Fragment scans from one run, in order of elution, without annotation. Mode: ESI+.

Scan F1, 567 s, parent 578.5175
(133.0876,21%)|(139.1150,32%)|(147.1142,24%)|(175.1328,31%)|(177.1157,26%)|(191.0250,34%)|(235.1266,21%)|(255.2307,28%)|(283.2664,38%)|(284.2798,27%)|
(291.2285,33%)|(311.2969,25%)|(405.2874,30%)|(493.3280,25%)|(493.3879,22%)|(523.1078,25%)|(533.2631,28%)|(575.3795,100%)|(575.4622,43%)|(576.4180,72%)|
(576.4966,36%)|(576.9000,26%)

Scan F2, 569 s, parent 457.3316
(83.0829,58%)|(97.1013,56%)|(157.1246,53%)|(173.0926,47%)|(194.0827,98%)|(221.1332,51%)|(282.2954,73%)|(291.1088,49%)|(292.1687,58%)|(318.2462,71%)|
(394.2274,53%)|(425.1067,100%)|(454.3345,64%)|(455.3330,44%)

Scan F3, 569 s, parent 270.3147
(85.1020,15%)|(97.0988,8%)|(100.0725,4%)|(187.1063,6%)|(212.2004,6%)|(270.3176,100%)

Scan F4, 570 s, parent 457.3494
(149.0922,76%)|(165.9622,100%)|(207.2102,64%)|(229.1046,70%)|(235.1852,73%)|(261.2599,73%)|(289.1583,73%)|(330.3030,91%)|(424.3264,76%)

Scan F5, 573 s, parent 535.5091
(85.1028,8%)|(95.0870,6%)|(111.1175,6%)|(125.1296,6%)|(129.0732,6%)|(262.2529,25%)|(263.2610,7%)|(275.2693,7%)|(282.2767,26%)|(283.2447,6%)|
(283.2845,11%)|(284.2534,6%)|(296.2503,6%)|(299.3055,12%)|(335.1358,6%)|(361.7935,7%)|(518.4905,7%)|(519.4954,7%)|(532.3815,9%)|(532.4127,10%)|
(533.3433,13%)|(535.5107,100%)

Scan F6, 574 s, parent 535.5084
(102.1268,10%)|(114.1377,8%)|(133.1017,10%)|(135.1145,17%)|(151.0744,9%)|(195.0136,10%)|(198.9058,8%)|(262.8619,9%)|(273.1096,9%)|(281.2925,12%)|
(282.2793,87%)|(284.2943,14%)|(310.3060,10%)|(358.3229,10%)|(390.2737,10%)|(518.4944,14%)|(519.5123,10%)|(532.3682,14%)|(532.4070,14%)|(533.3345,11%)|
(533.3633,13%)|(535.5046,100%)

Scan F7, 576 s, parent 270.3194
(101.0338,79%)|(101.0690,68%)|(113.0906,89%)|(127.1143,100%)|(210.0348,47%)|(210.2211,74%)

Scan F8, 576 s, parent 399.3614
(97.0622,31%)|(109.0643,24%)|(121.0950,6%)|(123.1140,6%)|(135.0813,4%)|(135.1134,4%)|(143.0099,6%)|(149.1290,8%)|(161.1354,3%)|(199.1487,9%)|
(203.1456,5%)|(231.1798,5%)|(241.1977,5%)|(255.1405,4%)|(257.2268,7%)|(325.1198,4%)|(381.3539,4%)|(382.3686,4%)|(397.2497,6%)|(397.2928,5%)|
(397.3591,9%)|(399.3652,100%)

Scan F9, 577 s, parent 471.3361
(89.0623,56%)|(97.0986,71%)|(111.1186,69%)|(115.0773,47%)|(127.1464,64%)|(219.1246,100%)|(240.2713,44%)|(255.2235,44%)|(267.0934,53%)|(287.0511,51%)|
(303.3015,58%)|(349.2983,36%)|(377.2468,36%)|(401.2393,58%)|(443.3443,40%)|(468.2218,36%)|(469.3055,89%)|(469.3489,42%)

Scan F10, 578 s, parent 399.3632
(95.0834,4%)|(97.0566,5%)|(109.0638,11%)|(123.0815,3%)|(131.0875,6%)|(133.1014,3%)|(134.1077,4%)|(147.1189,6%)|(149.1328,5%)|(159.1149,4%)|
(199.0850,6%)|(217.1446,4%)|(241.2060,5%)|(282.2709,9%)|(298.9601,5%)|(299.1599,7%)|(369.6582,7%)|(381.3466,3%)|(396.4561,4%)|(397.4597,6%)|
(399.3644,100%)

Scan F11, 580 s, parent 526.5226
(95.0873,6%)|(99.1141,5%)|(177.1085,5%)|(189.1628,5%)|(240.2671,6%)|(250.2501,8%)|(251.2536,5%)|(252.2710,18%)|(256.2643,26%)|(270.2763,12%)|
(271.2810,5%)|(285.2901,7%)|(288.2871,13%)|(315.2543,6%)|(395.9786,5%)|(464.4706,7%)|(467.3786,5%)|(506.4859,8%)|(508.5067,72%)|(509.5220,12%)|
(524.5107,6%)|(526.5255,100%)

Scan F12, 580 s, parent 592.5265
(109.0989,9%)|(119.0960,8%)|(123.1162,15%)|(202.1771,7%)|(211.2067,9%)|(217.1116,8%)|(228.2054,17%)|(229.2376,8%)|(244.1689,11%)|(273.0779,7%)|
(310.3097,15%)|(355.2726,7%)|(440.8267,9%)|(445.1425,8%)|(478.7108,10%)|(555.4389,13%)|(576.5568,7%)|(589.3461,11%)|(589.4135,17%)|(590.3854,15%)|
(590.5099,11%)|(592.5321,100%)

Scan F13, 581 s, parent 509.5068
(109.0999,7%)|(176.9630,7%)|(177.1115,7%)|(207.1946,8%)|(225.2349,8%)|(226.2168,27%)|(227.1777,7%)|(241.1935,7%)|(253.2684,16%)|(254.2465,100%)|
(254.8573,7%)|(255.2531,17%)|(271.2741,23%)|(281.2993,25%)|(282.2795,44%)|(283.2781,26%)|(299.3026,30%)|(310.3164,7%)|(344.2234,10%)|(506.3279,7%)|
(507.5063,7%)|(509.5072,69%)

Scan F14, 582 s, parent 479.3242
(87.0418,4%)|(97.0924,7%)|(98.9838,100%)|(116.9958,9%)|(124.9372,5%)|(127.0376,6%)|(211.2057,5%)|(256.2593,4%)|(267.1663,5%)|(268.1751,7%)|
(283.2733,6%)|(311.3033,7%)|(435.3598,20%)|(465.3908,6%)|(476.3900,7%)|(477.3993,6%)|(479.3269,60%)

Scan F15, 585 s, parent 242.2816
(82.9418,2%)|(85.1021,12%)|(113.1290,3%)|(202.1089,2%)|(227.0697,2%)|(242.2835,100%)

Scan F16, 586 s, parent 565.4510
(81.0680,4%)|(155.0706,6%)|(227.2069,5%)|(251.2482,5%)|(281.2855,7%)|(282.2769,30%)|(283.2770,8%)|(299.3077,16%)|(310.3098,26%)|(311.3176,7%)|
(326.2652,9%)|(327.3437,8%)|(371.2365,5%)|(479.3205,5%)|(505.2812,4%)|(547.5265,6%)|(550.5182,7%)|(562.3268,27%)|(563.3323,9%)|(563.3751,21%)|
(563.4984,5%)|(565.4451,100%)

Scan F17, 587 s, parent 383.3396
(87.0435,6%)|(111.0388,10%)|(114.0863,5%)|(145.0855,6%)|(173.1062,9%)|(186.1158,4%)|(187.1195,16%)|(188.1286,6%)|(213.1380,5%)|(220.2104,6%)|
(225.1044,4%)|(338.3394,6%)|(365.1755,4%)|(381.3414,6%)|(383.3392,100%)

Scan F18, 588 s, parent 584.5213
(109.1001,9%)|(133.0997,16%)|(171.0941,11%)|(184.1733,9%)|(240.2654,13%)|(252.2718,18%)|(253.0220,8%)|(260.2488,9%)|(269.2651,13%)|(270.2769,21%)|
(272.2657,11%)|(280.3059,9%)|(461.2464,8%)|(494.4945,10%)|(496.9837,10%)|(501.4675,9%)|(524.3958,8%)|(524.5018,100%)|(525.5080,22%)|(554.4572,10%)|
(582.4315,8%)|(582.8629,30%)

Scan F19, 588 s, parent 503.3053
(245.2292,21%)|(294.3075,53%)|(374.1248,23%)|(399.1940,31%)|(411.2741,24%)|(443.4361,40%)|(457.2798,42%)|(458.2937,18%)|(459.3146,23%)|(496.2856,27%)|
(496.4137,36%)|(500.4478,22%)|(501.3423,100%)|(501.4093,42%)|(501.5020,20%)

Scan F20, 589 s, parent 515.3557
(95.0854,8%)|(98.9734,7%)|(173.0712,5%)|(228.9930,4%)|(250.2114,5%)|(284.2314,7%)|(411.2847,8%)|(412.1177,4%)|(469.2878,4%)|(479.1799,6%)|
(512.3743,4%)|(512.4973,9%)|(513.3173,5%)|(513.3613,7%)|(513.4301,8%)|(515.3539,100%)

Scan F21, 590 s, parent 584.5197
(87.0544,8%)|(157.0980,9%)|(179.1163,9%)|(199.1719,18%)|(252.2724,21%)|(270.2805,24%)|(271.2783,22%)|(272.2566,12%)|(272.2865,8%)|(283.2598,17%)|
(298.3048,13%)|(316.3273,13%)|(506.4872,12%)|(524.5040,100%)|(525.5063,10%)|(548.5420,8%)|(558.4200,8%)|(566.5208,24%)|(566.5576,26%)|(567.5308,20%)|
(582.3680,12%)|(582.8761,19%)

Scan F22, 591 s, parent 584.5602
(241.2743,10%)|(251.2360,9%)|(252.2737,16%)|(268.2720,11%)|(270.2816,13%)|(280.3010,19%)|(283.2522,7%)|(298.3073,31%)|(308.2600,7%)|(340.2770,9%)|
(506.4919,14%)|(524.5032,53%)|(525.4954,15%)|(548.5389,16%)|(549.5328,14%)|(566.5533,51%)|(580.3558,8%)|(581.2803,11%)|(582.4747,8%)|(582.5474,10%)|
(582.8654,21%)|(584.5647,100%)

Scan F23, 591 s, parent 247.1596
(107.0548,10%)|(124.0878,100%)|(125.0898,23%)|(137.1329,8%)|(148.0853,13%)|(163.9650,10%)|(165.1134,24%)|(166.1169,10%)|(190.1250,6%)

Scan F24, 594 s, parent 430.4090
(81.0297,25%)|(98.9813,25%)|(111.1139,26%)|(119.0849,23%)|(123.1155,27%)|(135.1134,19%)|(141.0139,16%)|(149.0976,68%)|(163.1036,20%)|(165.0763,24%)|
(213.0932,19%)|(234.1874,22%)|(249.0726,27%)|(281.1760,33%)|(329.2127,36%)|(386.3394,18%)|(412.4030,22%)|(427.3049,39%)|(428.2574,23%)|(428.3073,100%)|
(428.3980,16%)|(428.4404,16%)

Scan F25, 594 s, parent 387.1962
(141.1106,3%)|(191.1828,5%)|(267.1884,4%)|(283.0409,5%)|(317.0926,3%)|(341.1917,29%)|(384.9268,4%)|(385.1906,4%)|(385.2250,5%)|(385.2595,12%)|
(385.3833,6%)|(387.1996,100%)

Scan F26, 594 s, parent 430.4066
(81.0719,13%)|(83.0839,13%)|(116.9921,7%)|(135.1207,9%)|(155.1775,6%)|(165.0906,26%)|(191.1068,10%)|(202.0975,6%)|(205.1183,13%)|(206.1232,6%)|
(216.1805,6%)|(220.1432,6%)|(248.1768,6%)|(249.1815,7%)|(328.0525,6%)|(402.3333,6%)|(427.1902,8%)|(428.0238,6%)|(428.2431,6%)|(428.3022,22%)|
(428.3936,10%)|(430.4033,100%)

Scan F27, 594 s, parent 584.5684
(111.1155,19%)|(141.0880,11%)|(149.1308,11%)|(157.1264,13%)|(251.2523,11%)|(267.1788,11%)|(268.3075,28%)|(280.3003,37%)|(283.2846,13%)|(298.3132,57%)|
(322.3200,17%)|(546.7859,11%)|(548.5378,36%)|(549.5438,44%)|(566.5476,86%)|(567.5486,51%)|(568.5471,11%)|(581.3034,20%)|(581.4763,15%)|(581.5325,12%)|
(582.3655,15%)|(584.5631,100%)

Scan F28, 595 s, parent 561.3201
(111.1145,4%)|(123.1192,4%)|(124.0857,23%)|(125.0722,5%)|(226.1171,6%)|(243.2238,4%)|(263.2385,9%)|(279.2230,5%)|(282.2792,27%)|(283.2558,5%)|
(310.3041,8%)|(414.2911,6%)|(415.2203,5%)|(515.3255,16%)|(543.4700,5%)|(545.4980,4%)|(558.4907,4%)|(559.2877,6%)|(559.3790,100%)|(559.5184,25%)|
(561.3235,71%)

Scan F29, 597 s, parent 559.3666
(87.0425,100%)|(118.0919,38%)|(134.8748,27%)|(181.1923,32%)|(190.9007,41%)|(245.2256,35%)|(264.2685,27%)|(269.2364,36%)|(281.2451,47%)|(305.2136,29%)|
(315.1527,33%)|(457.2460,27%)|(457.2934,25%)|(470.2439,31%)|(500.3931,46%)|(513.3721,28%)|(515.3194,85%)|(526.2017,26%)|(556.3951,27%)|(557.3196,32%)|
(557.3678,38%)|(557.4447,31%)

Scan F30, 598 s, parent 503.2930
(227.0848,36%)|(239.0730,36%)|(301.2858,41%)|(317.0965,21%)|(403.3199,59%)|(414.2839,22%)|(439.3579,20%)|(445.2335,36%)|(457.3098,27%)|(459.2621,23%)|
(500.5298,28%)|(501.1967,27%)|(501.3384,100%)

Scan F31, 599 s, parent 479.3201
(85.1034,23%)|(98.9822,100%)|(124.9370,29%)|(183.9908,23%)|(197.0809,17%)|(197.1284,15%)|(200.2072,23%)|(241.1188,20%)|(267.1675,15%)|(312.1383,31%)|
(312.2937,14%)|(331.3353,20%)|(345.2413,15%)|(419.2597,17%)|(419.2915,18%)|(422.1247,17%)|(424.9966,14%)|(425.3816,18%)|(476.2621,17%)|(476.3409,17%)|
(477.2352,29%)|(477.2938,21%)

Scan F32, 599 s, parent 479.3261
(93.0731,4%)|(98.9827,34%)|(124.9359,10%)|(137.0544,6%)|(227.1190,5%)|(267.1725,9%)|(282.2885,8%)|(311.1421,14%)|(311.2876,6%)|(312.1347,4%)|
(410.9924,4%)|(421.2328,7%)|(442.3282,6%)|(458.9750,5%)|(459.2780,8%)|(463.4372,4%)|(474.0415,4%)|(476.7634,7%)|(477.0295,5%)|(477.1051,5%)|
(479.3224,100%)

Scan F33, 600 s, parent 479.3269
(87.0414,6%)|(98.9847,15%)|(124.9394,10%)|(130.0813,7%)|(138.9758,4%)|(155.0276,4%)|(197.2060,3%)|(227.1991,4%)|(267.1701,5%)|(302.1495,5%)|
(311.1317,5%)|(312.1383,3%)|(314.0526,4%)|(333.3593,5%)|(365.1750,3%)|(405.4360,5%)|(435.3626,3%)|(436.3641,7%)|(446.3848,6%)|(476.2745,4%)|
(477.4201,5%)|(479.3248,100%)

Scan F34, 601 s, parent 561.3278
(107.0870,4%)|(124.0868,10%)|(125.0598,4%)|(163.1544,5%)|(252.2740,6%)|(262.2486,4%)|(264.2771,7%)|(265.2731,4%)|(280.2554,4%)|(282.2787,12%)|
(349.1683,5%)|(457.2747,7%)|(470.3247,6%)|(506.2662,4%)|(515.3203,10%)|(543.5123,8%)|(558.3259,7%)|(559.1607,5%)|(559.3207,6%)|(559.3799,100%)|
(559.5283,10%)|(561.3288,89%)

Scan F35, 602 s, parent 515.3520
(101.0718,75%)|(111.1175,100%)|(121.0681,100%)|(226.1736,73%)|(283.2563,45%)|(326.0630,45%)|(402.7304,41%)|(413.4234,68%)|(444.9646,43%)|(512.3678,61%)|
(512.4999,68%)|(513.3500,75%)|(513.3803,73%)

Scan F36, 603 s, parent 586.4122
(80.9459,8%)|(117.0873,10%)|(135.1163,8%)|(201.1591,9%)|(290.9653,15%)|(339.1706,10%)|(358.2385,10%)|(464.2260,11%)|(475.7357,8%)|(475.9874,9%)|
(543.3353,8%)|(565.4063,8%)|(567.5656,10%)|(572.5366,9%)|(582.8705,23%)|(583.3845,21%)|(583.4173,14%)|(583.4736,9%)|(584.3788,8%)|(584.4784,14%)|
(584.5643,30%)|(586.4105,100%)

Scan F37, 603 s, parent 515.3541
(98.9871,10%)|(185.0966,5%)|(256.2640,11%)|(257.2737,4%)|(283.2545,6%)|(291.2699,7%)|(310.8036,4%)|(379.3083,9%)|(400.2532,4%)|(413.2468,6%)|
(431.2029,10%)|(440.8309,8%)|(459.8209,5%)|(469.3083,8%)|(479.3242,4%)|(494.5110,8%)|(497.2929,4%)|(511.4326,4%)|(512.5102,5%)|(513.3394,6%)|
(513.5130,6%)|(515.3535,100%)

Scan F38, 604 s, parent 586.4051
(95.0825,13%)|(151.0896,16%)|(206.1442,21%)|(243.1210,14%)|(247.8295,19%)|(262.2255,14%)|(265.2788,19%)|(327.2210,17%)|(409.7700,17%)|(459.3966,23%)|
(502.9615,19%)|(517.3456,20%)|(539.3935,15%)|(545.3666,21%)|(559.8685,16%)|(583.2964,13%)|(583.3763,55%)|(583.4280,21%)|(584.2907,15%)|(584.3983,41%)|
(584.5126,17%)|(586.4062,100%)

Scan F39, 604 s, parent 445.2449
(80.9477,5%)|(136.1238,4%)|(139.0700,5%)|(145.1003,4%)|(152.1123,6%)|(155.0580,5%)|(163.1438,4%)|(177.0881,6%)|(205.0421,3%)|(217.0269,5%)|
(249.1450,4%)|(357.1867,4%)|(373.1894,4%)|(397.2675,4%)|(399.2348,13%)|(400.2504,4%)|(401.2322,9%)|(442.4333,5%)|(443.2284,4%)|(443.3054,7%)|
(443.3367,19%)|(445.2420,100%)

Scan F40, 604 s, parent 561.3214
(124.0856,15%)|(194.1259,6%)|(281.2944,4%)|(282.2699,5%)|(282.2910,5%)|(310.3167,10%)|(391.9627,4%)|(413.2379,5%)|(427.2649,4%)|(475.3997,4%)|
(479.3332,5%)|(503.2119,5%)|(515.3132,6%)|(543.4742,4%)|(547.5242,5%)|(555.0621,5%)|(559.3812,91%)|(559.5103,23%)|(561.3256,100%)

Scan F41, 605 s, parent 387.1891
(99.0465,17%)|(205.1618,17%)|(219.0501,11%)|(273.0859,16%)|(281.0619,13%)|(283.1437,22%)|(341.1877,46%)|(376.2276,18%)|(385.2506,100%)|(385.2975,68%)|
(385.3532,10%)

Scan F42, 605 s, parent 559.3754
(87.0395,11%)|(103.0707,4%)|(124.0879,7%)|(173.1497,4%)|(177.1218,4%)|(184.0741,4%)|(203.1263,3%)|(226.9509,4%)|(276.1769,3%)|(311.2954,4%)|
(357.2341,6%)|(469.3361,5%)|(479.3271,6%)|(513.3434,4%)|(515.3131,17%)|(556.3586,6%)|(556.4022,3%)|(557.1224,4%)|(557.4390,5%)|(557.4946,5%)|
(557.5257,4%)|(559.3783,100%)

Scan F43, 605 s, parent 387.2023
(89.0613,5%)|(95.0135,4%)|(249.0402,6%)|(283.1507,5%)|(341.1880,6%)|(370.1200,4%)|(385.2520,26%)|(385.2945,24%)|(387.1984,100%)

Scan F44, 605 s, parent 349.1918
(124.0968,6%)|(239.1156,7%)|(281.1045,10%)|(285.2573,5%)|(331.1445,6%)|(347.1833,8%)|(349.1868,100%)

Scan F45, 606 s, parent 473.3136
(80.9735,9%)|(98.9833,21%)|(208.8857,5%)|(267.1691,7%)|(269.2513,8%)|(307.1113,5%)|(331.1578,9%)|(337.1754,6%)|(386.1979,9%)|(419.2448,6%)|
(425.3128,4%)|(432.9995,8%)|(435.3599,12%)|(457.3341,5%)|(471.2332,5%)|(471.3309,100%)|(471.4629,7%)|(473.3091,20%)

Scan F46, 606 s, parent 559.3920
(87.0431,52%)|(90.9772,46%)|(119.0817,52%)|(123.1179,50%)|(126.0739,46%)|(226.1150,59%)|(255.2378,74%)|(282.2725,61%)|(283.2564,59%)|(340.2950,59%)|
(369.2927,48%)|(415.2191,43%)|(455.0692,80%)|(469.3229,63%)|(510.4758,63%)|(511.3493,48%)|(514.3726,61%)|(515.3158,48%)|(556.4175,100%)|(557.3646,72%)|
(557.4432,83%)|(557.6542,48%)

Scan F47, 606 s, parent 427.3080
(90.9737,59%)|(123.1145,54%)|(145.1003,64%)|(165.0892,67%)|(177.0903,100%)|(179.1077,51%)|(249.1772,49%)|(256.2676,87%)|(369.2001,44%)|(374.2642,62%)|
(397.7017,82%)|(412.3607,54%)|(419.4443,67%)|(421.7159,51%)|(422.2277,72%)|(424.4584,59%)|(425.1437,67%)

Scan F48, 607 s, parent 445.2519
(107.9653,28%)|(175.1380,17%)|(229.0834,24%)|(338.0495,31%)|(341.1923,21%)|(342.1971,23%)|(384.3902,22%)|(399.2354,100%)|(400.3911,22%)|(426.3121,16%)|
(441.5193,21%)|(442.2762,16%)|(443.1798,14%)|(443.3229,50%)|(443.3656,28%)|(443.3960,28%)

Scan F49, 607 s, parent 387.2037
(80.9378,6%)|(135.1094,6%)|(249.2519,3%)|(299.1576,4%)|(341.1945,10%)|(342.1923,7%)|(383.2330,7%)|(385.2238,5%)|(385.2610,22%)|(385.3599,8%)|
(387.1995,100%)

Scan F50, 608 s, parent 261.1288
(90.9805,8%)|(259.1348,6%)|(261.1297,100%)

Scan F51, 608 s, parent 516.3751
(229.1236,45%)|(315.1572,64%)|(355.3433,45%)|(391.3412,38%)|(391.7567,36%)|(432.9585,40%)|(443.1999,47%)|(454.4088,55%)|(457.3414,43%)|(469.3684,100%)|
(479.3062,43%)|(514.3327,51%)|(514.4023,45%)

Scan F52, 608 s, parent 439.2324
(98.9835,100%)|(100.9886,13%)|(121.1007,9%)|(127.1165,10%)|(153.0695,9%)|(220.2113,8%)|(242.2829,6%)|(291.2383,11%)|(315.2072,5%)|(320.1656,7%)|
(323.1122,6%)|(377.1849,12%)|(394.3493,6%)|(398.9757,7%)|(435.8966,5%)|(436.3423,8%)|(437.1342,6%)|(437.1958,28%)|(437.2288,29%)

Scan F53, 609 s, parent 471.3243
(159.0458,5%)|(162.0031,3%)|(286.0390,4%)|(305.1804,3%)|(325.3043,3%)|(353.0790,3%)|(404.9712,3%)|(409.1849,3%)|(454.5389,4%)|(468.4032,4%)|
(468.4387,4%)|(468.5509,3%)|(471.3291,100%)

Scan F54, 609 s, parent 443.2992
(87.0411,19%)|(95.0847,17%)|(171.1153,14%)|(172.1411,11%)|(256.2339,10%)|(321.1992,10%)|(399.2369,100%)|(408.9797,10%)|(425.2572,26%)|(440.3450,14%)|
(441.0145,11%)|(441.1535,17%)|(441.3540,16%)

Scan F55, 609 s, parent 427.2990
(80.9453,11%)|(163.1035,6%)|(165.0915,9%)|(175.1150,7%)|(191.1057,10%)|(357.1873,5%)|(394.0698,8%)|(425.1910,6%)|(425.2615,14%)|(425.3537,5%)|
(427.3035,100%)

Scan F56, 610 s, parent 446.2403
(121.1053,28%)|(225.0412,15%)|(300.1554,23%)|(341.1901,13%)|(342.2091,11%)|(381.0576,29%)|(399.2076,21%)|(399.2467,35%)|(400.2396,19%)|(428.3406,20%)|
(443.2916,40%)|(443.3324,57%)|(444.1891,13%)|(444.2466,20%)|(444.3119,48%)|(444.3414,40%)|(446.2462,100%)

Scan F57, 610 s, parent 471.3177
(83.0827,56%)|(187.0279,84%)|(216.9202,46%)|(236.9762,42%)|(264.1302,51%)|(293.1303,91%)|(349.2321,42%)|(412.4033,65%)|(448.8792,70%)|(468.1844,46%)|
(468.4605,60%)|(469.3327,100%)|(469.5417,46%)

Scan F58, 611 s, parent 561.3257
(255.1886,4%)|(268.9009,6%)|(282.2807,4%)|(335.1649,3%)|(399.2216,3%)|(399.3279,3%)|(415.2813,4%)|(432.9977,3%)|(457.2717,4%)|(473.2582,4%)|
(493.2022,4%)|(515.3103,13%)|(516.3232,6%)|(518.3082,3%)|(520.9824,4%)|(546.5264,6%)|(558.4002,3%)|(558.4427,3%)|(559.3197,5%)|(559.3813,64%)|
(559.5168,9%)|(561.3201,100%)

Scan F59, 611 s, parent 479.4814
(83.0841,25%)|(95.0918,26%)|(98.9839,100%)|(124.9354,21%)|(125.1337,31%)|(167.1720,18%)|(183.2114,19%)|(207.0915,18%)|(209.1903,18%)|(225.2656,32%)|
(311.1396,96%)|(312.1378,31%)|(362.1757,33%)|(366.1204,29%)|(384.3938,25%)|(393.2047,37%)|(435.3637,24%)|(461.4244,23%)|(476.3215,18%)|(477.0206,25%)|
(477.2997,25%)|(477.3301,19%)

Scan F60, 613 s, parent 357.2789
(86.0639,22%)|(101.0604,37%)|(121.1020,21%)|(133.1017,33%)|(147.1183,68%)|(149.1336,19%)|(161.1356,23%)|(171.1216,19%)|(176.1524,20%)|(177.0906,24%)|
(195.1318,19%)|(221.1495,32%)|(229.1620,23%)|(243.1718,27%)|(243.2067,41%)|(249.1805,31%)|(255.2126,22%)|(261.1609,41%)|(261.1971,22%)|(276.2077,23%)|
(301.2089,20%)|(355.2432,100%)

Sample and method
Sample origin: Homo sapiens
MS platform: maXis
Study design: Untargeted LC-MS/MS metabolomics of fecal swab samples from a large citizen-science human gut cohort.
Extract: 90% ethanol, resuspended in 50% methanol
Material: feces
Clinical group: healthy
Project: AmericanGut3K dataset
